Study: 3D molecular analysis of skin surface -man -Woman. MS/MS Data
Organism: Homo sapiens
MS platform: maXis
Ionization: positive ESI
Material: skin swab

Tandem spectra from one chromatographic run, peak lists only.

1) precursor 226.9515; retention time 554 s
Large, > 30 %: 211.123 / 158.965 / 156.841 / 131.882 / 90.982 | Medium, 5–30 %: 225.199 / 225.113 / 195.094 / 143.994

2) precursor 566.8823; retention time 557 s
Large, > 30 %: 430.916 / 362.926 / 294.932 / 226.951 | Medium, 5–30 %: 545.854 / 502.884 / 499.222 / 498.904 / 455.322 / 375.137 / 372.777 / 348.838 / 337.110 / 296.892 / 280.899 / 265.154 / 229.262 / 227.244 / 188.988 / 162.130 / 133.082 / 93.073

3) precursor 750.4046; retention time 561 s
Large, > 30 %: 712.387 / 711.377 / 710.380 / 709.378 / 693.341 / 693.330 / 387.208 / 226.947 | Medium, 5–30 %: 746.777 / 713.927 / 713.399 / 707.781 / 695.353 / 615.392 / 556.211 / 490.187 / 487.193 / 474.963 / 441.297 / 430.914 / 315.056 / 80.996

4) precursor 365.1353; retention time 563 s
Large, > 30 %: 365.139 / 226.952 | Medium, 5–30 %: 363.247 / 320.873 / 248.725 / 234.194 / 227.959 / 226.800 / 207.099 / 158.966 / 156.941 / 115.042

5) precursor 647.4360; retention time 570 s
Large, > 30 %: 645.487 / 643.580 / 607.440 / 603.321 / 599.051 / 578.924 / 514.886 / 498.898 / 447.499 / 412.366 / 378.986 / 373.039 / 366.982 / 363.278 / 333.149 / 323.843 / 312.293 / 305.176 / 235.057 / 226.953 / 203.913 / 132.991

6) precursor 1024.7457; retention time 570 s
Large, > 30 %: 1022.728 / 1022.295 / 1021.958 / 1020.839 / 1020.734 / 1020.457 / 1020.222 / 1020.171 / 976.930 / 903.452 / 855.359 / 771.764 / 770.847 / 766.394 / 765.826 / 687.438 / 515.423 / 455.811 / 255.228 / 227.962 / 226.952 / 158.964

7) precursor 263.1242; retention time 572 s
Large, > 30 %: 263.124 / 261.131 | Medium, 5–30 %: 252.874 / 250.310 / 192.990 / 180.989 / 136.128 / 133.071

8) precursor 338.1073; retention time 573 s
Large, > 30 %: 338.107 / 336.186 / 322.243 / 284.244 / 240.178 / 205.202 / 199.854 / 116.937 / 100.072 | Medium, 5–30 %: 336.408 / 321.801 / 321.304 / 313.803 / 297.901 / 254.760 / 240.061 / 208.097 / 135.071 / 100.042

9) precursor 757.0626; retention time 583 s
Large, > 30 %: 757.068 | Medium, 5–30 %: 755.444 / 755.329 / 755.078 / 754.597 / 754.312 / 754.143 / 753.525 / 753.203 / 753.154 / 749.918 / 635.861 / 608.861 / 605.056 / 498.905 / 430.941 / 366.132 / 362.932 / 284.912 / 270.967 / 226.943 / 138.931

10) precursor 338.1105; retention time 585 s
Large, > 30 %: 338.108 / 336.200 / 321.318 / 320.302 / 320.174 / 200.953 / 184.889 / 158.960 / 149.129 / 124.132 / 88.982 / 84.113 | Medium, 5–30 %: 313.796

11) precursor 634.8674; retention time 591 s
Large, > 30 %: 633.103 / 430.916 / 362.924 / 226.951 | Medium, 5–30 %: 634.877 / 632.469 / 632.118 / 600.396 / 566.884 / 498.898 / 441.184 / 431.915 / 430.972 / 295.946 / 294.937 / 228.950 / 208.005 / 178.989 / 161.019 / 158.969 / 106.993 / 90.974

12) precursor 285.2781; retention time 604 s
Large, > 30 %: 285.281 / 271.144 / 260.215 / 247.246 / 247.218 / 243.231 / 233.217 / 219.201 / 205.187 / 199.219 / 187.161 / 185.179 / 183.083 / 177.167 / 173.152 / 162.819 / 159.138 / 137.142 / 135.124 / 125.092 / 121.104 / 117.089

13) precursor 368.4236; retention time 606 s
Large, > 30 %: 368.424 / 187.033 | Medium, 5–30 %: 366.250 / 359.731 / 341.232 / 339.221 / 327.206 / 324.254 / 323.231 / 322.268 / 322.200 / 315.246 / 314.152 / 313.810 / 285.275 / 210.164 / 189.048 / 170.996 / 169.021 / 113.065 / 111.051 / 107.137

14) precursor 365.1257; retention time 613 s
Large, > 30 %: 356.248 / 348.822 / 345.925 / 335.857 / 315.822 / 305.860 / 305.683 / 273.923 / 250.086 / 224.912 / 218.882 / 191.067 / 186.128 | Medium, 5–30 %: 339.118
